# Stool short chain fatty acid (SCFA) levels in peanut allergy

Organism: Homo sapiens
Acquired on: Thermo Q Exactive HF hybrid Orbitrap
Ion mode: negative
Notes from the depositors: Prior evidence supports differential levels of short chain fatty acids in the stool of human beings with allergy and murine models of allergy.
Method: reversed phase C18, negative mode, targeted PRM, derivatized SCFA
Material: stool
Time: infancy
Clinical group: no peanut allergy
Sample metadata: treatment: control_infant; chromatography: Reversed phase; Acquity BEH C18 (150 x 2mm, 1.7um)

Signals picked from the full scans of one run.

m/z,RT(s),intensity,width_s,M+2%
379.8397,265,6.7e3,7,-
155.8733,265,6.2e3,5,-
372.9040,265,8.0e3,7,-
318.8752,265,7.9e3,30,-
298.9404,265,7.5e3,7,-
236.8574,265,6.1e3,2,-
166.9426,266,9.9e3,59,-
258.8191,266,8.0e3,13,-
239.1288,266,6.8e3,2,-
317.0068,266,6.0e3,3,-
369.9060,266,8.6e3,32,-
324.8824,266,7.1e3,3,-
259.9339,266,6.9e3,8,-
429.8601,266,7.3e3,3,-
181.9313,266,7.2e3,8,-
168.9803,266,7.0e3,3,-
214.8591,266,6.3e3,3,-
353.8573,267,1.1e4,14,-
415.0935,267,9.3e3,4,-
174.8283,267,7.9e3,7,-
287.9165,267,6.1e3,3,-
400.1034,267,8.2e3,4,-
236.9991,267,7.3e3,5,-
190.9209,267,6.6e3,4,-
256.8221,267,6.4e3,2,-
156.9245,267,7.9e3,8,-
172.8672,267,7.2e3,5,-
267.9531,267,6.5e3,6,-
308.8750,267,6.4e3,2,-
207.8775,267,1.7e4,6,-
206.9883,267,7.7e3,11,-
180.8613,267,7.4e3,8,-
230.9137,267,7.3e3,15,-
252.8834,267,6.9e3,2,-
188.9071,267,6.8e3,3,-
188.9511,267,6.3e3,3,-
173.0813,267,6.1e3,8,-
323.9009,268,8.5e3,20,-
191.0190,268,8.3e3,10,-
432.1142,268,7.8e3,4,-
155.8733,268,6.5e3,5,-
222.9060,268,5.9e3,4,-
199.9359,268,5.9e3,7,-
422.1881,268,1.1e4,3,-
268.8687,268,7.3e3,6,-
216.8687,268,1.6e4,48,-
191.9301,268,9.1e3,6,-
203.8792,268,6.2e3,2,-
253.9037,268,6.0e3,5,-
333.8984,268,8.9e3,24,-
181.8384,268,8.5e3,13,-
200.9192,268,6.8e3,6,-
243.8783,268,6.6e3,5,-
354.8583,269,7.5e3,14,-
177.9403,269,6.6e3,2,-
321.1037,269,1.1e4,4,-
248.9803,269,6.7e3,3,-
249.9638,269,6.0e3,1,-
354.8355,269,5.8e3,5,-
218.8658,269,1.0e4,57,-
191.0189,269,8.7e3,5,-
229.9010,269,7.5e3,3,-
160.9820,269,6.3e3,2,-
257.8466,269,5.7e3,2,-
297.8463,269,7.2e3,3,-
247.8850,269,6.8e3,5,-
290.0235,270,1.0e4,3,-
174.9966,270,8.5e3,30,-
266.9241,270,6.6e3,8,-
219.9310,270,1.6e4,47,-
174.8283,270,1.0e4,4,-
187.8938,270,1.0e4,44,-
181.9314,270,8.2e3,2,-
298.9403,270,6.4e3,3,-
225.0076,270,2.9e4,3,-
295.8820,270,1.3e4,61,-
231.8537,270,1.2e4,25,-
231.8712,270,1.0e4,7,-
243.0182,270,8.9e3,2,-
184.0246,270,8.5e3,23,-
291.0209,270,6.5e3,3,-
203.8792,270,6.3e3,4,-
207.9845,271,1.7e4,4,-
225.8460,271,7.5e3,13,-
188.9511,271,7.3e3,18,-
355.8558,271,6.9e3,7,-
252.8840,271,6.8e3,1,-
383.8573,271,6.4e3,6,-
172.0276,271,6.1e3,5,-
239.1288,271,7.2e3,8,-
214.8591,271,7.0e3,7,-
264.8893,271,6.8e3,10,-
255.0263,271,8.9e3,15,-
219.0084,271,6.7e3,3,-
171.0268,271,6.3e3,7,-
301.9346,271,1.1e4,43,-
157.9305,271,6.8e3,5,-
188.9071,272,7.1e3,3,-
168.9804,272,6.3e3,5,-
273.8848,272,6.1e3,2,-
354.8960,272,5.8e3,3,-
394.1372,272,8.4e3,3,-
289.9371,272,7.0e3,3,-
329.9374,272,5.7e3,7,-
223.9179,272,9.8e3,27,-
205.8920,272,6.2e3,6,-
187.0971,272,5.6e3,4,-
207.9839,273,1.4e4,5,-
342.8435,273,9.3e3,11,-
207.8899,273,6.3e3,6,-
202.9286,273,1.3e4,48,-
186.8922,273,7.8e3,14,-
276.9222,273,6.8e3,3,-
211.9180,273,5.9e3,4,-
180.9230,273,9.8e3,51,-
173.9439,273,8.2e3,55,-
227.9666,273,8.0e3,10,-
187.0383,273,7.5e3,2,-
229.9011,273,6.8e3,2,-
307.9166,274,6.0e3,3,-
378.1060,274,9.5e3,3,-
240.9028,274,8.5e3,10,-
334.8809,274,6.9e3,2,-
199.8507,274,7.9e3,29,-
259.9098,274,6.5e3,5,-
416.8472,274,6.5e3,7,-
411.1163,275,1.7e4,4,-
173.0813,275,7.0e3,3,-
173.9957,275,6.9e3,17,-
213.1039,275,6.5e3,8,-
156.9245,275,6.4e3,3,-
207.8780,275,1.4e4,9,-
345.8645,275,9.1e3,16,-
298.9404,275,7.0e3,27,-
276.8797,275,6.8e3,9,-
205.7872,275,6.6e3,8,-
200.9191,275,6.0e3,5,-
207.7833,275,5.8e3,4,-
174.8280,275,7.3e3,3,-
179.8917,275,7.3e3,14,-
308.8751,275,6.3e3,3,-
208.8368,275,2.0e4,54,-
293.0613,275,1.7e4,4,-
155.8733,275,8.5e3,5,-
245.1606,275,8.0e3,5,-
429.8599,275,6.8e3,3,-
301.8048,275,6.1e3,8,-
308.9164,275,5.9e3,3,-
197.0427,275,5.7e3,6,-
353.8552,276,8.5e3,3,-
492.8062,276,8.2e3,12,-
253.8269,276,8.2e3,24,-
166.8939,276,7.3e3,7,-
240.9107,276,6.1e3,2,-
256.8222,276,5.7e3,6,-
310.1160,276,9.8e3,3,-
228.9939,276,7.7e3,19,-
191.0190,276,6.8e3,5,-
187.0383,276,6.4e3,5,-
242.8872,277,8.7e3,10,-
157.9304,277,8.4e3,4,-
327.8596,277,7.1e3,14,-
213.9635,277,6.8e3,3,-
173.0813,277,6.4e3,2,-
317.0068,277,6.8e3,9,-
299.0162,278,7.1e3,8,-
297.8462,278,6.5e3,4,-
214.0484,278,6.2e3,2,-
185.0273,278,5.9e3,4,-
171.0268,278,6.1e3,3,-
308.8751,278,5.8e3,2,-
342.0946,278,1.9e4,3,-
174.8283,278,8.4e3,4,-
307.9166,278,6.5e3,3,-
200.9976,278,6.0e3,4,-
252.8835,279,7.8e3,5,-
154.8977,279,7.7e3,15,-
264.9095,279,7.4e3,8,-
250.0471,279,8.6e3,3,-
248.9188,279,7.1e3,10,-
288.9368,279,7.0e3,6,-
261.8799,279,5.9e3,7,-
221.0040,279,8.0e3,12,-
382.8386,279,5.9e3,2,-
201.8017,279,2.0e4,54,-
353.8562,279,1.1e4,10,-
359.8530,279,8.8e3,15,-
346.8022,279,7.7e3,21,-
273.8848,279,6.4e3,3,-
291.0076,280,1.1e4,36,-
276.9919,280,7.5e3,19,-
217.0128,280,7.0e3,2,-
354.8583,280,8.9e3,9,-
239.1288,280,6.8e3,4,-
207.8896,280,6.3e3,11,-
354.8357,280,6.9e3,8,-
210.8340,281,8.6e3,18,-
429.8600,281,6.9e3,9,-
198.8080,281,5.9e3,4,-
323.0138,281,5.7e3,3,-
